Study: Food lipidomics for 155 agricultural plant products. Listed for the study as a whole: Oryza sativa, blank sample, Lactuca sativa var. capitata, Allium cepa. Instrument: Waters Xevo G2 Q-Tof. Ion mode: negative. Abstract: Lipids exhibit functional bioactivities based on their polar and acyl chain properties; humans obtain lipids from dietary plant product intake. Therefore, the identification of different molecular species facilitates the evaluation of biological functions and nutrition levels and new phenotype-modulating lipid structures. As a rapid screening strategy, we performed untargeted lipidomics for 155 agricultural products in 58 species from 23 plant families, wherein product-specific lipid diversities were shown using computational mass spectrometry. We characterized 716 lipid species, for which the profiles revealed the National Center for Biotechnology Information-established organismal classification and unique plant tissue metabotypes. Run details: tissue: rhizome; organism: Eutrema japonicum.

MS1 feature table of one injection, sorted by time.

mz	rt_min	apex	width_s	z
838.525	3.16	2.4e2	2	-
200.862	3.18	3.9e2	3	-
299.204	3.18	2.6e2	6	-
858.543	3.18	3.3e2	3	-
610.402	3.18	3.3e2	3	-
197.810	3.18	5.6e2	4	-
833.436	3.18	3.1e2	2	-
101.938	3.19	3.3e2	2	-
744.494	3.19	1.8e2	3	-
221.839	3.19	3.4e2	3	-
299.866	3.19	1.3e2	1	-
860.551	3.20	4.4e2	2	1
822.528	3.20	3.8e2	4	1
261.892	3.20	2.2e2	4	-
816.558	3.20	5.5e2	2	-
770.499	3.20	3.7e2	3	-
195.814	3.21	5.4e2	3	-
816.544	3.21	3.4e2	4	-
167.118	3.21	1.9e2	1	-
136.056	3.21	1.5e2	2	-
884.547	3.21	4.0e2	2	-
257.813	3.21	3.4e2	2	-
160.843	3.21	2.7e2	1	-
144.883	3.21	2.4e2	3	-
107.026	3.21	1.8e2	5	-
951.462	3.22	2.7e2	3	-
819.556	3.23	5.2e2	4	-
255.821	3.23	2.8e2	4	-
199.854	3.23	1.5e2	2	-
754.513	3.23	1.3e2	2	-
144.926	3.23	1.8e2	1	-
142.881	3.23	1.6e2	4	-
820.571	3.23	2.6e2	3	-
932.503	3.23	2.2e2	2	-
261.995	3.23	1.4e2	3	-
180.844	3.24	5.0e2	2	-
693.449	3.24	2.7e2	3	-
855.497	3.24	4.6e2	2	-
722.259	3.24	2.1e2	3	-
182.839	3.25	1.8e2	7	-
219.844	3.26	4.9e2	4	-
137.010	3.26	2.8e2	3	-
197.806	3.26	4.8e2	3	-
624.410	3.26	3.0e2	3	1
722.249	3.26	2.5e2	3	-
199.803	3.27	1.6e2	4	-
699.453	3.27	1.4e2	4	-
800.547	3.28	3.7e2	4	-
219.946	3.29	3.3e2	3	-
803.467	3.29	2.9e2	4	-
116.931	3.29	1.6e2	3	-
836.544	3.30	5.2e2	4	-
850.561	3.30	3.7e2	3	1
851.544	3.30	2.4e2	3	-
106.041	3.30	2.1e2	7	-
739.490	3.30	3.5e2	2	-
845.575	3.30	1.9e2	3	-
834.466	3.31	4.9e2	4	-
322.711	3.31	3.9e2	5	-
695.458	3.31	1.8e2	4	-
834.456	3.32	4.2e2	4	-
101.933	3.32	3.2e2	5	-
195.812	3.33	5.0e2	7	-
821.452	3.33	1.4e2	3	-
197.807	3.34	5.5e2	3	-
805.482	3.34	2.2e2	3	-
763.403	3.34	2.4e2	2	-
136.052	3.34	2.0e2	4	-
144.922	3.34	1.8e2	7	-
191.020	3.34	1.6e2	3	-
221.843	3.35	3.6e2	4	-
383.195	3.35	2.5e2	3	-
199.810	3.35	2.5e2	2	-
162.838	3.35	1.4e2	3	-
760.431	3.36	4.2e2	2	-
794.500	3.36	4.1e2	4	-
767.464	3.36	2.2e2	1	-
897.336	3.36	1.6e2	2	-
751.459	3.36	1.5e2	3	-
738.279	3.37	1.6e2	3	-
841.497	3.37	4.2e2	2	-
739.266	3.37	1.2e2	4	-
638.432	3.40	5.8e2	5	-
713.509	3.41	5.9e2	4	-
805.501	3.41	2.2e2	3	-
159.977	3.41	1.9e2	4	-
116.924	3.41	1.7e2	4	-
767.494	3.42	2.4e2	5	-
639.455	3.43	2.6e2	2	-
199.805	3.43	1.8e2	5	-
121.043	3.44	1.5e2	11	-
736.492	3.45	5.1e2	2	-
726.470	3.46	1.9e2	2	-
816.536	3.46	3.1e2	2	-
993.556	3.47	3.7e2	1	-
862.592	3.47	1.7e2	1	-
721.466	3.48	2.4e2	2	-
106.043	3.48	1.3e2	17	-
800.522	3.49	3.1e2	5	-
839.443	3.49	2.0e2	5	-
